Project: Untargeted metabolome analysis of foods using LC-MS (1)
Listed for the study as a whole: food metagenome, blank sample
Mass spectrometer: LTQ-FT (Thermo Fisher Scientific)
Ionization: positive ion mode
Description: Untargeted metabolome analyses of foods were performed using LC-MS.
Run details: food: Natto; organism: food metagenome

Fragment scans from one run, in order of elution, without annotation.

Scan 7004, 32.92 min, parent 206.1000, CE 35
189.001:100

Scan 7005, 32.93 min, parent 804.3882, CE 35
244.091:5
427.185:6
433.120:9
462.305:14
473.225:5
516.260:5
526.309:5
533.394:7
543.207:27
544.321:21
556.080:5
561.249:100
633.463:5
637.320:5
654.493:5
655.365:8
672.443:5
722.891:5
785.388:11
786.366:17
787.542:8
792.032:5

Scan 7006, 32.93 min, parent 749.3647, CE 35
400.180:6
418.150:27
419.264:10
436.187:60
487.426:10
512.301:13
530.355:30
531.247:9
532.093:7
549.382:76
601.441:6
608.274:7
619.327:16
626.369:25
644.380:21
713.433:14
714.417:20
720.559:11
731.441:100
732.468:52
733.763:9
740.216:5

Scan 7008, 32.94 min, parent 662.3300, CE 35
330.155:7
331.187:9
349.125:17
399.264:5
426.167:6
429.243:10
444.260:29
462.328:47
494.333:4
502.254:5
512.252:28
515.340:7
525.468:4
530.283:81
539.250:6
543.251:38
557.576:8
626.461:9
640.170:4
643.402:8
644.369:100
645.494:9

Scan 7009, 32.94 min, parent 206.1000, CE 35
189.041:100

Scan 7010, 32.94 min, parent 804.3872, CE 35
315.234:7
362.153:4
432.993:8
450.244:4
462.225:15
473.277:7
526.325:5
533.039:5
542.559:4
543.357:19
544.252:13
561.246:100
636.959:6
654.521:6
655.401:9
672.263:6
673.342:5
722.743:7
768.397:5
785.499:8
786.404:24
787.437:15

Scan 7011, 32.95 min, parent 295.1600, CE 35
85.939:2
136.049:5
182.087:38
249.107:7
277.079:100
278.121:5

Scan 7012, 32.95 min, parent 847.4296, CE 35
263.145:22
344.184:42
377.289:18
424.143:18
455.148:16
471.326:18
491.245:21
500.344:15
567.328:16
568.383:44
571.147:15
572.405:26
585.455:84
589.362:22
606.270:97
682.448:19
731.428:12
734.450:19
812.431:21
828.492:19
829.462:96
830.466:100

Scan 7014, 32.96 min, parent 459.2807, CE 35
148.047:7
185.123:3
213.039:32
229.109:2
245.072:2
247.181:100
260.250:3
267.125:19
274.146:1
311.258:4
312.147:73
360.275:2
367.283:1
413.245:1
424.268:1
440.521:4
441.347:10

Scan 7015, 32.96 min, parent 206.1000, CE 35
188.963:100

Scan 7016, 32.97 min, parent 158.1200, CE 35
69.949:3
70.939:2
71.945:9
85.906:23
86.931:2
87.963:2
96.043:5
97.863:35
98.930:2
111.972:4
122.951:2
140.084:100
141.073:10

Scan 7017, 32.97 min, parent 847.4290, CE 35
263.195:23
344.134:25
377.317:13
378.228:13
424.286:17
455.295:21
491.339:18
540.233:15
554.249:12
567.597:12
568.325:34
571.277:14
572.349:18
585.382:62
588.361:11
589.363:17
606.354:70
682.455:13
812.467:20
828.449:17
829.516:94
830.566:100

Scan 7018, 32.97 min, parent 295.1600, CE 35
85.956:3
135.992:4
182.012:40
249.204:9
277.095:100
278.143:4

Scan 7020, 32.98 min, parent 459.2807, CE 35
148.001:5
185.049:4
213.053:27
229.017:2
242.962:1
245.048:2
246.095:7
247.087:100
260.185:3
267.123:12
312.091:64
312.982:1
360.306:2
401.060:2
423.205:1
425.403:1
441.225:13
442.053:2
448.386:1
449.663:1

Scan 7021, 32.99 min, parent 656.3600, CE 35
218.093:2
355.231:5
426.242:5
427.272:2
439.260:2
444.231:100
477.330:2
486.450:2
535.138:4
550.587:1
551.358:2
567.321:13
572.610:2
581.484:3
583.201:2
592.053:5
614.357:2
637.819:4
638.506:5
639.461:1
646.912:3
647.639:3

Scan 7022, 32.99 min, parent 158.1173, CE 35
69.956:3
70.948:3
71.965:11
85.965:20
86.975:2
88.075:3
96.035:3
97.980:33
98.986:2
112.014:4
121.968:2
122.891:1
140.033:100
141.029:7

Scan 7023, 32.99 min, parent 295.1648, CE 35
85.942:3
136.093:5
164.939:1
182.067:47
249.174:8
277.130:100
278.143:3

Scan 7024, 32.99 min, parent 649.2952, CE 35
478.395:11
502.282:10
504.836:14
516.238:11
530.433:14
555.867:11
557.445:100
561.437:14
572.784:22
574.088:18
583.184:13
591.568:11
603.507:16
605.168:13
611.244:16
613.545:14
614.640:12
630.399:17
631.399:57
632.513:24
639.738:35
640.467:46

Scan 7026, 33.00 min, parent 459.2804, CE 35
146.949:1
147.920:7
185.144:3
213.016:26
229.176:2
246.312:21
247.164:100
260.156:3
267.120:16
283.174:1
310.207:2
311.337:5
312.103:65
312.997:1
328.230:2
345.319:1
360.131:2
413.429:2
440.252:4
441.322:13
442.393:1

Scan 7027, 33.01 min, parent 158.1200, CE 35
69.905:3
70.948:3
71.983:10
85.956:19
86.990:1
88.050:1
96.050:2
97.986:35
98.972:1
111.965:4
121.903:1
139.995:100
141.014:8

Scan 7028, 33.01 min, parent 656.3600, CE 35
218.203:2
355.300:7
426.327:4
439.302:1
444.253:100
477.231:3
534.865:7
535.479:4
539.448:1
551.343:3
567.377:11
568.398:3
572.630:4
581.476:11
582.627:2
583.389:2
592.073:8
614.373:2
637.848:4
638.569:7
639.539:2
647.168:9

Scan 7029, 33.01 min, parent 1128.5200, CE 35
736.397:5
798.425:12
799.429:6
815.414:75
816.469:100
865.311:12
866.420:7
882.487:6
883.427:8
912.432:14
929.411:47
930.495:59
979.361:7
980.391:10
996.344:6
997.504:9
1092.666:7
1093.534:17
1094.619:6
1109.518:13
1110.497:48
1111.576:32

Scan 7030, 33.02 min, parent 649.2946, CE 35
483.224:12
484.294:29
502.530:16
523.820:15
534.524:15
555.780:15
557.343:49
565.314:14
573.015:36
575.176:17
586.459:16
611.216:16
613.999:12
616.293:15
626.482:19
630.367:32
631.551:100
632.542:15
637.509:12
639.769:34
640.528:19
641.296:12

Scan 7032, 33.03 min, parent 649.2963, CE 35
255.111:13
485.592:13
501.777:41
511.251:19
515.123:17
517.653:17
534.222:16
553.075:19
557.535:78
587.294:32
594.272:17
603.245:23
605.613:18
611.488:19
613.386:18
614.394:17
622.262:15
630.404:41
631.495:100
632.493:31
639.831:27
640.658:33

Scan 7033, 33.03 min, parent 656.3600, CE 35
355.122:7
438.390:2
444.246:100
455.182:2
477.277:5
534.998:14
536.000:4
541.479:3
551.361:6
567.383:21
572.545:7
581.454:10
582.390:3
583.587:4
592.019:15
614.306:5
620.601:3
638.430:14
639.528:2
646.757:7
647.396:9
648.016:2

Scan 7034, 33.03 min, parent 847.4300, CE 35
263.167:20
326.032:12
344.188:37
377.201:11
378.275:20
491.206:16
540.445:17
550.292:11
551.452:18
568.264:36
571.366:17
572.370:14
585.325:87
589.338:25
606.383:72
682.446:11
734.455:15
811.752:12
812.536:15
828.582:24
829.459:100
830.557:70

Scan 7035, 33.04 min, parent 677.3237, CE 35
313.148:2
441.326:2
442.302:1
459.306:100
460.327:31
513.324:3
514.299:2
531.307:13
532.337:6
659.319:5
660.393:3

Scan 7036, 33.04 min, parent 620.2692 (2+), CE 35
477.291:5
480.159:3
497.365:3
504.342:3
505.379:2
525.813:2
526.467:2
534.959:100
537.199:2
545.919:3
596.361:4
602.670:6
611.589:4
725.432:2
743.376:6
763.313:6
856.555:3
989.325:3
1068.517:14
1069.505:3
1073.496:3
1090.495:5

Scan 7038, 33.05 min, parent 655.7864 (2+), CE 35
444.307:53
477.263:17
526.049:9
534.966:47
551.259:20
572.771:18
581.473:33
583.124:24
592.063:55
614.528:16
620.314:12
637.610:14
638.553:26
647.083:29
680.432:13
725.368:9
743.351:16
834.367:35
856.408:20
1060.514:8
1068.515:100
1069.479:34

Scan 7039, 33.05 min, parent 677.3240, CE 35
313.225:2
441.278:2
442.318:1
459.296:100
460.313:21
513.266:3
531.319:13
532.341:4
659.355:4
660.448:2
